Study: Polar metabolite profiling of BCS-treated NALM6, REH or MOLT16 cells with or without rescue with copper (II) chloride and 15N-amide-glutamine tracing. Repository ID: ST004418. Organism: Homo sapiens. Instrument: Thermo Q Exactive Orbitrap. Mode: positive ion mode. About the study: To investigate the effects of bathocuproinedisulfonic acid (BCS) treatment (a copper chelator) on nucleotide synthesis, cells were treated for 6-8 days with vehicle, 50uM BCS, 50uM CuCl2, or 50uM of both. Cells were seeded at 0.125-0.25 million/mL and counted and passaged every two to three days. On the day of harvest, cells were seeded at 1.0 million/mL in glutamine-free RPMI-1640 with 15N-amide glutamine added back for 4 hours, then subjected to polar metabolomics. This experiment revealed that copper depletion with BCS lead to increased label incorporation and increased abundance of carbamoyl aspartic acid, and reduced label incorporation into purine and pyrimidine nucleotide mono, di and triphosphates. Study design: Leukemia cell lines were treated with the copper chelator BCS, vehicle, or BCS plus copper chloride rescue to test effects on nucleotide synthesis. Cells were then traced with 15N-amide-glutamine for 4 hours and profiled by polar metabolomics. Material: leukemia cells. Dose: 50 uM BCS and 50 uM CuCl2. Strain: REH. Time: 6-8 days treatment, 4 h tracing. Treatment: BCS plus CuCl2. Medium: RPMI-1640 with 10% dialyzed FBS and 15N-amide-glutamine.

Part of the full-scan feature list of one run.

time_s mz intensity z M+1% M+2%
569 178.071 1.0e6 - - -
569 391.097 1.0e6 - - -
570 144.066 2.3e6 - - -
572 508.110 2.2e6 1 19 -
572 130.045 1.3e6 - - -
573 84.044 1.8e7 1 5 -
573 136.064 1.6e6 - - -
573 355.067 1.5e6 1 12 -
575 148.061 3.2e8 1 6 1
575 102.055 1.4e7 1 4 -
575 154.074 6.8e6 - - -
576 149.058 4.1e6 1 4 -
576 106.050 3.3e6 - - -
576 131.034 1.5e6 - - -
578 84.044 1.8e7 1 5 -
578 206.055 3.0e6 - - -
578 148.054 2.0e6 - - -
578 184.065 1.9e6 - - -
578 148.066 1.9e6 - - -
579 125.000 2.3e6 - - -
581 184.074 3.2e8 1 5 1
581 367.138 6.8e6 1 13 -
581 216.063 1.7e6 - - -
581 185.071 1.2e6 - - -
582 162.076 3.1e7 1 7 -
582 180.087 1.1e7 1 7 -
582 399.143 5.1e6 1 16 75
582 144.066 3.7e6 - - -
585 262.050 6.6e6 1 4 -
585 134.045 1.5e6 - - -
588 220.082 1.9e6 1 14 -
589 263.087 8.4e6 1 10 -
589 84.044 4.4e6 - - -
589 688.130 2.5e6 1 30 13
591 134.045 5.2e6 1 4 -
592 139.055 1.6e6 - - -
594 148.074 1.0e7 - - -
594 527.052 3.0e6 1 19 9
594 419.081 1.4e6 - - -
595 505.070 1.4e8 1 22 8
595 508.073 1.0e7 1 17 8
595 306.074 2.6e6 1 11 5
597 98.984 1.8e6 - - -
597 196.061 1.4e6 1 9 -
598 173.021 6.9e6 1 3 -
598 261.071 1.4e6 1 12 -
599 321.091 5.9e6 1 8 -
601 477.081 1.7e7 1 19 3
604 250.092 6.8e6 1 10 1
604 448.047 1.5e6 1 19 12
607 245.113 1.6e6 1 12 -
607 428.035 1.5e6 1 13 72
608 302.086 1.2e6 1 12 -
613 166.071 3.2e8 1 6 1
613 320.107 3.7e6 1 10 4
613 609.086 2.6e6 - - -
613 610.079 2.2e6 1 20 8
613 167.068 1.2e6 - - -
614 120.066 6.5e6 1 5 -
614 608.089 1.5e6 - - -
614 74.097 1.5e6 - - -
615 459.070 3.5e6 1 22 -
615 230.066 1.7e6 1 11 -
615 204.087 1.2e6 - - -
615 205.083 1.0e6 - - -
618 293.097 9.1e6 1 12 2
620 210.061 1.9e7 1 7 1
620 192.051 1.6e7 1 7 1
620 233.026 7.6e6 1 7 -
620 162.076 7.1e6 - - -
620 174.040 4.4e6 1 6 -
620 294.081 1.7e6 1 12 -
620 228.071 1.6e6 - - -
620 377.081 1.1e6 1 17 -
620 156.029 9.7e5 - - -
623 191.067 5.7e6 1 6 -
623 350.071 3.0e6 1 14 -
623 329.060 2.3e6 1 16 -
623 213.048 1.0e6 - - -
624 164.056 1.2e6 - - -
624 332.060 1.2e6 1 16 -
624 390.063 1.1e6 1 14 -
624 368.081 9.9e5 - - -
626 148.073 2.3e7 1 5 -
626 165.088 8.2e6 - - -
626 84.044 5.1e6 - - -
626 102.055 4.5e6 - - -
626 258.109 4.2e6 - - -
626 402.086 3.8e6 - - -
626 257.076 3.1e6 1 12 -
626 251.087 2.8e6 - - -
626 231.097 2.8e6 1 13 -
626 203.067 2.5e6 - - -
626 428.083 2.5e6 - - -
626 275.087 2.4e6 - - -
626 446.093 2.4e6 - - -
626 278.086 2.3e6 1 11 -
626 133.061 2.3e6 - - -
626 132.066 2.2e6 - - -
626 322.076 2.1e6 1 14 -
626 185.092 2.0e6 - - -
626 384.076 2.0e6 - - -
626 247.092 1.9e6 - - -
626 296.096 1.9e6 1 15 -
626 249.108 1.8e6 - - -
626 365.081 1.7e6 - - -
626 239.066 1.5e6 - - -
626 407.042 1.4e6 - - -
626 366.065 1.3e6 - - -
626 319.076 1.2e6 - - -
626 232.081 1.2e6 - - -
626 233.076 1.2e6 - - -
626 170.058 1.2e6 - - -
626 276.070 1.1e6 1 14 -
626 303.081 1.1e6 - - -
626 131.034 1.0e6 - - -
626 340.086 1.0e6 - - -
626 339.102 9.5e5 1 13 -
627 291.081 2.7e6 1 10 -
627 208.045 2.1e6 - - -
630 204.050 7.7e6 1 7 2
630 226.056 2.1e6 - - -
630 168.029 1.1e6 - - -
631 231.011 1.2e7 1 6 2
631 337.087 1.6e6 - - -
631 244.045 1.2e6 - - -
633 314.107 2.3e6 1 11 -
637 371.128 1.1e6 1 15 -
643 223.075 2.2e6 - - -
651 347.071 4.5e6 1 13 2
651 369.053 2.3e6 1 14 3
654 489.085 1.2e6 1 20 -
658 391.097 5.1e6 1 15 5
661 340.086 5.8e6 1 12 3
664 210.061 1.4e7 1 6 1
667 529.972 3.0e6 1 29 87
667 406.005 1.7e6 1 13 -
667 585.085 1.5e6 1 21 5
668 508.003 9.1e6 1 13 74
668 226.056 4.0e6 1 6 -
668 737.992 1.9e6 1 37 92
668 291.129 1.2e6 1 12 -
670 365.081 1.0e7 1 13 3
670 570.998 1.7e6 1 32 85
670 334.089 1.3e6 1 13 -
671 231.011 4.5e6 1 6 -
671 136.062 1.3e6 1 7 74
673 165.088 4.2e6 - - -
673 257.076 2.1e6 - - -
673 231.097 1.1e6 - - -
683 247.056 3.7e6 1 10 2
685 375.113 2.2e6 1 13 19
686 277.102 1.7e6 1 11 -
691 165.088 4.2e6 - - -
691 305.097 2.2e6 1 13 -
691 321.092 1.3e6 - - -
691 231.097 1.3e6 - - -
691 505.070 1.2e6 - - -
692 327.079 1.3e6 1 12 -
693 230.027 1.4e6 1 7 -
704 377.081 2.0e6 1 15 5
705 208.046 2.1e6 - - -
707 190.035 3.6e6 - - -
708 364.098 1.0e7 1 13 -
708 253.103 1.5e6 - - -
710 225.072 3.2e6 - - -
713 307.076 3.4e6 1 11 2
713 247.056 3.1e6 1 9 -
716 366.065 5.7e6 1 13 3
716 123.041 1.1e6 1 14 15
720 180.087 1.3e7 - - -
720 162.076 1.0e7 1 7 1
722 322.076 2.5e6 1 12 2
723 148.061 1.2e7 1 6 -
723 130.050 1.0e7 - - -
723 148.074 7.7e6 - - -
723 165.088 5.0e6 - - -
723 249.107 2.8e6 - - -
723 257.076 2.6e6 - - -
723 247.092 2.6e6 - - -
723 185.092 2.6e6 - - -
723 231.097 2.5e6 - - -
723 278.086 2.4e6 1 10 -
723 258.109 2.1e6 - - -
723 203.067 1.7e6 - - -
723 116.071 1.6e6 - - -
723 321.091 1.6e6 - - -
723 132.066 1.6e6 - - -
723 131.047 1.4e6 - - -
723 239.066 1.4e6 - - -
723 263.087 1.2e6 1 9 -
723 445.977 1.2e6 - - -
723 277.102 1.2e6 - - -
723 275.087 1.0e6 - - -
723 232.081 1.0e6 - - -
723 84.044 1.0e6 - - -
732 503.000 1.5e6 1 12 5
734 485.973 2.0e6 1 9 3
741 322.991 1.1e6 1 7 -
744 363.066 1.3e6 1 14 3
